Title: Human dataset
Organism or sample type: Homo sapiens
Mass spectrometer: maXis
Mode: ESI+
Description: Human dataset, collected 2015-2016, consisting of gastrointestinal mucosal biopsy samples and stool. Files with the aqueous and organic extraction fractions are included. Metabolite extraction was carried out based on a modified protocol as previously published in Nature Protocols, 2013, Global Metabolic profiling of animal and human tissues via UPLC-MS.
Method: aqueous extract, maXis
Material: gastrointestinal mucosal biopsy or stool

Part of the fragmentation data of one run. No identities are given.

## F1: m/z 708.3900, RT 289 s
mz,intensity
120.0816,79
129.1011,19
216.1331,24
233.1634,100
240.1323,17
261.1572,56
262.1640,31
288.1585,17
332.1950,16
391.2299,15
401.2213,25
500.2767,18
502.2863,20
622.0226,16

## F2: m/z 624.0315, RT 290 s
mz,intensity
393.9692,3
455.9851,3
475.9918,3
477.9871,5
540.0042,11
558.0153,4
622.0282,100
624.0309,2

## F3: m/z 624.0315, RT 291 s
mz,intensity
393.9688,3
415.9697,2
455.9857,2
475.9916,3
477.9869,5
540.0047,14
558.0145,4
622.0289,100
624.0323,2

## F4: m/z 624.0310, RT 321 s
mz,intensity
393.9687,3
455.9861,3
475.9918,3
477.9878,5
540.0051,13
558.0138,4
622.0290,100
624.0347,2

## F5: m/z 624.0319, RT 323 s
mz,intensity
393.9691,3
413.9746,3
455.9859,3
475.9923,3
477.9868,5
540.0046,12
558.0146,4
622.0284,100
624.0323,2

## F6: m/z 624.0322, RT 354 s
mz,intensity
331.9525,2
393.9698,4
413.9751,2
415.9717,2
455.9860,3
475.9935,4
477.9889,5
540.0044,14
558.0153,5
622.0289,100
624.0330,3

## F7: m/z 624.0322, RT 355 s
mz,intensity
393.9697,3
413.9750,2
415.9702,2
455.9852,3
475.9916,3
477.9873,5
540.0046,12
541.0044,2
558.0153,4
622.0286,100

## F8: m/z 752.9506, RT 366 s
mz,intensity
120.0791,38
129.1026,100
130.0632,31
136.0742,45
157.0997,33
159.0904,55
172.0772,33
188.0787,31
225.1230,31
233.0934,60
288.1448,29
602.0219,33
696.3146,29
729.9352,55

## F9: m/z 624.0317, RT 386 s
mz,intensity
331.9525,2
393.9691,4
413.9756,2
415.9708,2
455.9865,3
475.9922,4
477.9882,6
540.0045,14
541.0056,2
558.0159,5
622.0291,100
624.0308,3

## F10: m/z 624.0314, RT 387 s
mz,intensity
331.9521,2
393.9689,4
413.9744,3
455.9851,2
475.9916,3
477.9877,6
540.0042,12
558.0142,5
622.0286,100
624.0323,3

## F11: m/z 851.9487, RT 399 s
mz,intensity
120.0798,100
129.1021,83
136.0770,37
171.0793,31
185.1644,29
187.1419,44
199.0742,30
205.1014,33
216.0950,38
226.1180,29
231.0947,41
249.1222,43
525.3369,28
716.4411,29

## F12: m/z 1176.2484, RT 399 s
mz,intensity
120.0799,84
129.1027,94
216.0972,61
259.1087,61
287.0955,58
346.1364,59
824.0071,57
824.5059,66
889.0284,71
996.5779,57
997.0733,61
1047.1006,100
1047.5999,83
1048.0958,69

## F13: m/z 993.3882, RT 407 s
mz,intensity
110.0729,27
129.1020,100
130.0625,47
136.0759,42
159.0909,51
159.1147,28
185.0916,36
197.1285,30
211.1409,24
213.0843,24
268.1291,26
500.2356,28
812.4404,41
812.7677,33

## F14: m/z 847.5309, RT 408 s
mz,intensity
110.0713,34
120.0798,37
129.1019,100
130.0640,25
136.0747,62
159.0915,74
183.1483,23
185.0913,22
213.0857,22
240.1310,21
288.1349,19
312.1539,24
812.7689,22
813.0914,19

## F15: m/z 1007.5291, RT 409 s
mz,intensity
101.0737,25
102.0558,28
120.0797,100
129.1034,86
173.1262,31
213.0897,31
259.1045,30
364.1497,40
630.9232,25
716.4432,36
716.9444,39
823.5087,31
824.0057,51
840.3906,26

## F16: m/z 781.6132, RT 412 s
mz,intensity
110.0711,34
120.0799,72
129.1016,100
130.0630,28
136.0736,77
159.0907,64
187.1010,28
197.1269,28
199.0729,29
199.1211,29
213.0899,27
215.1392,27
216.1009,26
223.1063,27

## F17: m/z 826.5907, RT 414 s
mz,intensity
101.0730,36
110.0720,37
120.0799,90
129.1019,90
130.0636,35
136.0766,39
159.0923,100
173.1284,50
211.1426,49
271.1149,37
287.0933,35
314.1929,39
324.1296,44
812.7736,38

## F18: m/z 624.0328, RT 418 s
mz,intensity
331.9525,2
351.9579,2
393.9686,4
413.9744,2
455.9863,3
475.9925,4
477.9871,5
540.0049,12
558.0148,5
622.0284,100
624.0328,2

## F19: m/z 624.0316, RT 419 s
mz,intensity
393.9687,4
415.9720,2
455.9867,3
475.9923,3
477.9882,6
540.0046,13
558.0159,4
622.0295,100
624.0314,2

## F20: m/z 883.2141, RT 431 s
mz,intensity
110.0704,34
120.0798,100
129.1015,83
130.0661,27
136.0735,34
155.0806,45
157.0980,28
159.0907,41
169.1318,24
186.1247,25
215.1366,24
259.1053,20
329.2071,20
393.1493,24

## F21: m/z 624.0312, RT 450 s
mz,intensity
331.9543,2
393.9694,4
413.9760,2
415.9701,2
455.9856,3
475.9914,3
477.9886,5
540.0046,13
558.0157,4
622.0287,100
624.0319,2

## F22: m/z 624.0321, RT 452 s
mz,intensity
393.9699,3
455.9860,3
475.9930,3
477.9880,5
540.0062,12
558.0162,4
622.0291,100
624.0313,3

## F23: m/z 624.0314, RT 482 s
mz,intensity
331.9525,2
393.9698,3
413.9753,3
455.9860,3
475.9918,4
477.9883,6
540.0049,14
541.0063,2
558.0161,5
622.0291,100
624.0317,3

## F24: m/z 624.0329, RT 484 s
mz,intensity
331.9525,2
393.9703,4
413.9757,3
455.9865,3
475.9913,4
477.9881,5
540.0049,15
541.0069,2
558.0139,5
622.0289,100
624.0328,2

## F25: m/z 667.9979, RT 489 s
mz,intensity
205.1028,6
216.1331,5
218.0632,6
354.9363,7
455.9929,6
462.5017,8
477.0071,6
495.2249,6
540.0091,12
603.0542,6
604.3240,6
622.0261,100
623.0287,18
624.0373,8

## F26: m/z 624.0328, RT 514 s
mz,intensity
331.9523,2
393.9696,4
413.9764,3
415.9712,3
455.9862,3
475.9913,4
477.9870,6
540.0045,13
558.0159,5
622.0285,100
624.0332,3

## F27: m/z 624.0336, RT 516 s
mz,intensity
393.9698,3
413.9751,3
455.9853,3
475.9919,3
477.9875,5
540.0052,11
558.0138,5
622.0292,100
624.0308,2

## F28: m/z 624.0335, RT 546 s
mz,intensity
393.9701,3
455.9867,3
475.9919,3
477.9892,5
540.0038,13
541.0082,2
558.0147,5
622.0286,100
624.0340,3

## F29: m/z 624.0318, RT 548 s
mz,intensity
393.9691,3
415.9707,2
455.9859,3
475.9915,3
477.9870,6
540.0047,14
558.0142,5
622.0285,100
624.0309,3

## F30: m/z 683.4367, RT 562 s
mz,intensity
134.0894,9
165.0885,9
166.0861,8
177.1068,10
207.0115,9
210.1176,8
232.0894,8
267.0303,10
308.7989,10
398.0434,9
451.8972,10
482.7546,8
677.4359,9
683.4327,100

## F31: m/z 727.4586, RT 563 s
mz,intensity
170.0649,15
179.0937,12
191.7704,13
231.0397,13
262.9178,15
344.1374,12
388.2298,11
397.1000,13
521.9121,13
528.7548,14
616.0045,11
708.7275,17
725.2733,14
727.4612,100

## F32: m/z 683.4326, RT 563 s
mz,intensity
142.0627,12
261.9196,12
271.9445,11
308.8722,11
380.8278,12
383.2483,12
436.2277,11
464.7699,12
475.0985,12
507.0698,12
540.9972,14
622.0176,22
622.0540,11
683.4285,100

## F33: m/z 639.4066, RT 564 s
mz,intensity
143.0809,9
155.0677,11
258.9651,12
328.1905,12
328.6948,10
362.1938,10
364.8011,10
370.3843,10
376.8043,10
401.9792,10
412.2020,11
462.7580,13
488.5457,12
639.4103,100

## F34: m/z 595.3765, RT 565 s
mz,intensity
102.0685,10
133.0877,10
146.0901,11
197.0473,9
317.1216,10
327.1290,9
369.1306,11
373.9391,9
375.0854,11
424.7912,9
460.8059,10
484.9846,10
510.3008,15
595.3777,100

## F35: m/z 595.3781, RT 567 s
mz,intensity
123.9425,11
200.1060,11
232.8288,12
253.0843,12
286.8010,10
286.8885,14
317.1129,15
318.2275,11
321.2426,11
406.9000,11
410.9961,11
449.1125,11
514.7179,11
595.3812,100

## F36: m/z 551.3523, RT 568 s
mz,intensity
97.9892,9
111.0413,8
159.0057,10
177.1120,10
263.8790,10
277.2122,9
292.8174,9
310.0925,10
387.1063,9
394.7070,8
421.9075,8
453.8343,9
527.6584,9
551.3531,100

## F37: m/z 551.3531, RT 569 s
mz,intensity
231.0825,8
254.0909,9
257.8244,8
273.1159,7
280.0613,10
301.1449,7
333.9301,8
371.7550,8
371.7818,9
386.1880,12
425.0697,8
426.2056,9
475.6575,10
551.3531,100

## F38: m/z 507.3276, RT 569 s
mz,intensity
150.0202,9
208.0423,9
210.8788,9
246.8774,9
259.1058,12
261.0356,9
270.9128,10
316.9416,9
344.8459,9
347.1902,9
396.9980,11
410.7986,10
421.2220,15
507.3260,100

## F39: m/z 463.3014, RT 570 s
mz,intensity
111.0854,14
149.0237,24
158.9632,14
207.1145,14
232.9380,13
272.8929,15
289.8522,14
313.2122,13
324.9360,18
337.1598,13
351.3360,15
364.3456,14
375.7324,15
463.3014,100

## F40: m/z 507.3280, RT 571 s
mz,intensity
142.0627,10
156.0743,9
171.0600,10
174.8575,10
174.9074,12
253.0875,9
268.1423,12
290.7904,11
297.0676,9
346.8496,9
367.3225,10
396.8069,11
489.2664,12
507.3285,100

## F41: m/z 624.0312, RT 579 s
mz,intensity
331.9533,2
393.9698,4
413.9748,3
455.9859,3
475.9914,3
477.9889,4
540.0049,11
558.0153,4
622.0289,100
624.0303,2

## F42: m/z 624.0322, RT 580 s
mz,intensity
331.9533,2
393.9698,3
455.9859,3
475.9928,3
477.9872,5
540.0042,12
558.0142,4
622.0291,100
624.0342,3

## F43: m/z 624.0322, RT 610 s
mz,intensity
393.9692,4
415.9706,2
455.9847,3
475.9930,4
477.9876,6
540.0050,13
558.0148,6
622.0283,100
624.0298,3

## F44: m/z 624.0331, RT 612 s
mz,intensity
331.9514,2
351.9611,2
393.9706,3
415.9716,2
455.9862,3
475.9940,3
477.9888,6
540.0051,13
541.0083,2
558.0150,4
622.0289,100
624.0323,3

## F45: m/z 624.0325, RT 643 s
mz,intensity
331.9522,2
393.9699,3
413.9730,3
415.9699,2
455.9860,3
475.9932,3
477.9877,6
540.0043,13
558.0154,4
622.0284,100
624.0322,3

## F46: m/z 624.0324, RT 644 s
mz,intensity
331.9530,2
393.9685,4
413.9763,2
415.9701,2
455.9850,3
475.9923,2
477.9880,7
540.0049,15
541.0081,2
558.0153,5
622.0291,100
624.0307,3

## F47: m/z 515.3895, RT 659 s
mz,intensity
113.0002,16
124.0842,11
179.0724,11
184.0649,15
184.8822,13
205.0173,13
328.9724,12
340.8087,11
376.7349,12
381.7284,11
387.0793,13
412.7632,14
462.7196,12
515.3907,100

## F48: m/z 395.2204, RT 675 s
mz,intensity
142.9998,30
156.9814,38
158.9944,87
170.9952,84
173.0094,77
174.9909,100
176.9852,44
181.0527,36
184.9847,66
185.0098,53
189.0058,52
190.9992,42
203.0206,31
313.1678,46

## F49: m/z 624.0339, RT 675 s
mz,intensity
393.9703,3
413.9758,3
415.9721,2
455.9852,3
475.9933,3
477.9891,6
540.0046,11
558.0159,4
622.0291,100
624.0319,2

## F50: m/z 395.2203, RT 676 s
mz,intensity
116.9824,38
130.9989,48
153.0191,38
156.9786,65
158.9953,87
170.9937,97
173.0098,100
174.9913,70
184.9855,37
185.0104,62
189.0047,78
198.9985,44
199.0253,39
313.1675,48

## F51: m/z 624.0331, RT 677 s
mz,intensity
393.9700,3
413.9753,2
415.9714,2
455.9865,2
475.9926,3
477.9887,5
540.0053,10
558.0157,4
622.0296,100
624.0342,2

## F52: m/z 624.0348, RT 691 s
mz,intensity
331.9533,3
393.9683,4
413.9752,3
415.9732,2
455.9865,3
475.9917,4
477.9885,6
540.0047,14
558.0137,6
622.0294,100
624.0323,3

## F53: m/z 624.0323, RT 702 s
mz,intensity
393.9688,3
413.9751,2
455.9850,4
475.9911,3
477.9869,5
540.0052,16
558.0150,5
622.0291,100
624.0327,2

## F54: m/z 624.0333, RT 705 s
mz,intensity
331.9504,2
393.9684,4
455.9851,3
475.9923,3
477.9887,6
540.0059,12
558.0141,4
622.0287,100
624.0325,3

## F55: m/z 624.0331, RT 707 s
mz,intensity
393.9698,4
413.9775,2
415.9696,3
455.9846,3
475.9936,3
477.9880,5
540.0040,13
558.0157,5
622.0288,100
624.0320,3

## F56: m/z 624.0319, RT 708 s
mz,intensity
393.9681,3
413.9743,3
415.9719,2
455.9857,3
475.9914,4
477.9879,5
540.0046,13
558.0163,4
622.0285,100
624.0295,2

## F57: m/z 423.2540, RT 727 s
mz,intensity
156.9810,33
157.0190,28
158.9968,42
170.9958,56
172.9920,35
173.0126,100
174.9912,48
184.9888,31
185.0120,40
187.0285,36
189.0058,59
199.0278,30
341.2007,25
359.2110,36

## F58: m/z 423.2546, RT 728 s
mz,intensity
143.0010,31
156.9800,32
158.9963,45
167.0387,26
170.9949,68
173.0128,38
174.9898,100
181.0537,36
184.9877,29
185.0118,36
189.0080,59
199.0284,48
341.2018,27
359.2111,45

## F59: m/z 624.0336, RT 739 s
mz,intensity
331.9543,3
393.9693,4
413.9748,4
415.9715,3
455.9859,3
475.9937,4
477.9896,6
540.0046,14
558.0142,6
622.0287,100
624.0338,3

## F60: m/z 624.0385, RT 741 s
mz,intensity
331.9549,2
393.9736,4
413.9791,3
415.9761,3
455.9916,4
475.9958,4
477.9929,6
540.0110,16
558.0208,4
622.0352,100
624.0416,3

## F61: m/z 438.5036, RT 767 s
mz,intensity
141.9568,10
149.0262,8
158.9948,8
168.9832,10
177.0045,9
188.0016,9
190.9979,13
191.0198,9
201.0183,9
273.0899,9
288.1258,9
316.7827,9
383.2448,9
438.5036,100

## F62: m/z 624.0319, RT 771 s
mz,intensity
393.9704,3
413.9767,2
415.9712,3
455.9880,3
475.9930,4
477.9891,6
540.0048,15
558.0171,5
622.0293,100
624.0323,3

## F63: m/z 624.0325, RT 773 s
mz,intensity
393.9697,3
413.9776,2
415.9691,2
455.9865,2
475.9940,3
477.9887,5
540.0042,13
558.0153,4
622.0287,100
624.0321,2

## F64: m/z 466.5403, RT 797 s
mz,intensity
155.0354,14
167.0378,13
169.1278,15
174.9942,23
185.0100,11
193.1245,13
195.1158,13
229.0684,11
241.9927,12
284.8225,19
348.2593,14
359.2295,11
400.2375,17
466.5387,100

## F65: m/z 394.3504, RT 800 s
mz,intensity
106.0664,3
133.0916,2
134.0981,20
135.1002,4
174.9953,2
189.1120,2
206.1170,2
282.2202,2
313.1624,3
322.2561,8
323.2618,3
324.2646,3
349.2458,3
394.3497,100

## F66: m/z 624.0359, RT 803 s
mz,intensity
351.9611,2
393.9718,4
413.9788,3
415.9746,2
455.9908,3
475.9958,3
477.9917,5
540.0085,14
558.0197,4
622.0335,100

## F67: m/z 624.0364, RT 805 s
mz,intensity
393.9723,2
475.9942,4
477.9914,6
540.0082,14
558.0184,5
622.0327,100
624.0361,2

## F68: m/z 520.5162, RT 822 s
mz,intensity
159.1217,9
181.9495,10
190.9072,14
208.9161,7
230.0603,8
264.2727,100
265.2743,11
270.1674,8
282.2815,16
283.2862,8
315.1986,8
320.1479,8
344.0706,9
351.2572,15

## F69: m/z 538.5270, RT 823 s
mz,intensity
247.2418,2
252.2722,8
253.2763,4
256.2680,3
264.2725,100
265.2772,18
282.2836,13
283.2876,4
520.5140,3
535.3329,3

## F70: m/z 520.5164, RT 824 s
mz,intensity
109.1040,13
123.1275,14
153.1656,13
158.9664,13
195.9516,13
252.2701,24
264.0974,13
264.2710,100
264.3031,13
265.2806,23
282.2819,36
287.2039,14
353.2642,15
388.1785,15

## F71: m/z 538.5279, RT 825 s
mz,intensity
121.1060,2
236.2373,3
252.2731,9
253.2776,2
264.2723,100
265.2760,21
266.2783,3
282.2829,15
283.2902,3
502.5073,3
520.5173,4
521.5232,4
523.5491,2
536.6222,3

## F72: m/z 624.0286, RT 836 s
mz,intensity
393.9643,4
413.9719,3
415.9671,2
455.9823,3
475.9877,4
477.9849,5
540.0020,14
558.0121,5
622.0240,100
624.0278,3

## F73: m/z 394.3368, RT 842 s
mz,intensity
116.9640,8
170.9931,9
174.9852,8
184.9756,8
194.0550,9
259.9937,9
303.2179,8
323.2485,10
333.1969,9
339.1410,9
351.1422,9
351.2166,8
355.1465,8
394.3363,100

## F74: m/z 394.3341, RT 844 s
mz,intensity
134.0938,12
135.0959,7
158.9565,7
160.9804,8
161.0283,8
174.9987,6
189.1758,7
271.1939,6
302.7915,8
313.1664,11
323.2493,9
347.2220,6
349.2250,12
394.3334,100

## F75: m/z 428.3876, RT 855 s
mz,intensity
158.9689,9
176.1011,9
179.0120,10
179.0998,8
193.0810,8
233.0756,17
242.9559,8
283.3455,9
311.0819,8
327.2311,11
336.1510,10
371.2089,10
388.2628,9
428.3882,100

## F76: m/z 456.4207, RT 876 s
mz,intensity
93.0710,11
140.0757,12
172.1121,15
172.1304,10
184.8867,18
184.9949,12
197.9676,11
230.1507,10
231.0623,14
343.2271,10
345.2437,11
412.3861,13
423.3038,10
456.4223,100

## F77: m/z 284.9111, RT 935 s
mz,intensity
98.9604,33
115.9667,45
116.9716,42
192.8709,75
202.8673,37
210.8864,54
212.8790,34
215.8879,54
216.8920,26
217.8883,28
217.8953,26
228.8939,57
230.8679,35
233.9007,100

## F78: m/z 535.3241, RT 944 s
mz,intensity
158.9627,19
199.0682,17
227.1359,19
241.0977,19
271.1078,16
294.9559,16
301.2102,17
325.9635,16
329.2050,29
376.0607,15
532.4888,19
533.3264,28
533.4629,19
535.3237,100

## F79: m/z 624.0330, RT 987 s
mz,intensity
393.9698,3
413.9781,2
455.9851,3
475.9940,3
477.9888,5
540.0050,13
558.0148,5
622.0291,100
624.0306,2

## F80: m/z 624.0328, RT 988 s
mz,intensity
393.9698,3
413.9757,2
415.9712,2
455.9857,3
475.9923,3
477.9879,6
540.0043,15
558.0151,4
622.0284,100
624.0300,3

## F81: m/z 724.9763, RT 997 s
mz,intensity
129.0997,28
155.1195,19
197.1336,15
539.7305,15
579.8118,18
622.0236,21
677.0781,16
680.6154,15
681.9569,27
683.9514,17
701.9560,100
702.9721,34
703.9580,94
711.9540,32

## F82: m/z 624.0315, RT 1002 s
mz,intensity
393.9691,3
455.9843,2
475.9911,3
477.9880,4
540.0043,12
558.0141,4
622.0290,100
624.0322,2

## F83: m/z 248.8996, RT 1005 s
mz,intensity
113.9663,17
115.9584,100
124.0842,19
131.9745,14
133.9691,25
156.8917,16
174.8969,33
185.9283,22
186.9322,19
201.8652,15
203.9367,30
204.9172,13
208.8800,21
209.9481,13

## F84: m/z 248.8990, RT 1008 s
mz,intensity
112.0530,10
114.9655,10
115.9594,100
124.0898,12
133.9678,24
148.9336,10
156.8884,17
168.1310,10
174.9012,17
175.8784,11
180.8877,10
190.8716,10
197.9323,11
216.9339,10

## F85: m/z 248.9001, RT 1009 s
mz,intensity
111.9710,13
113.9612,40
115.9591,100
116.9319,10
131.9721,11
133.9684,16
156.8920,20
163.1350,11
170.0671,12
174.8999,20
177.9141,11
178.8752,11
198.8955,13
208.8916,12

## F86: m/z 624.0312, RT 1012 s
mz,intensity
393.9688,3
455.9849,3
475.9921,3
477.9875,4
540.0043,12
558.0142,4
622.0285,100
624.0310,2

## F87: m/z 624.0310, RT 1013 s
mz,intensity
393.9688,3
413.9753,2
415.9702,2
455.9854,3
475.9916,3
477.9877,6
540.0042,12
558.0141,4
622.0285,100
624.0315,2

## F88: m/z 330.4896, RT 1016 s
mz,intensity
172.8611,75
179.8785,24
190.8707,100
197.8887,20
200.8663,48
201.8631,21
202.8692,29
208.8813,73
218.8672,42
226.8926,62
236.8769,20
246.8600,53
264.8714,28
282.8828,35

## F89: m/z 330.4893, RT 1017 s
mz,intensity
172.8608,57
190.8719,100
200.8652,33
202.8691,42
208.8818,63
218.8682,35
226.8922,61
228.8971,15
236.8784,26
246.8610,65
254.8871,22
264.8719,42
282.8810,19
284.8834,16
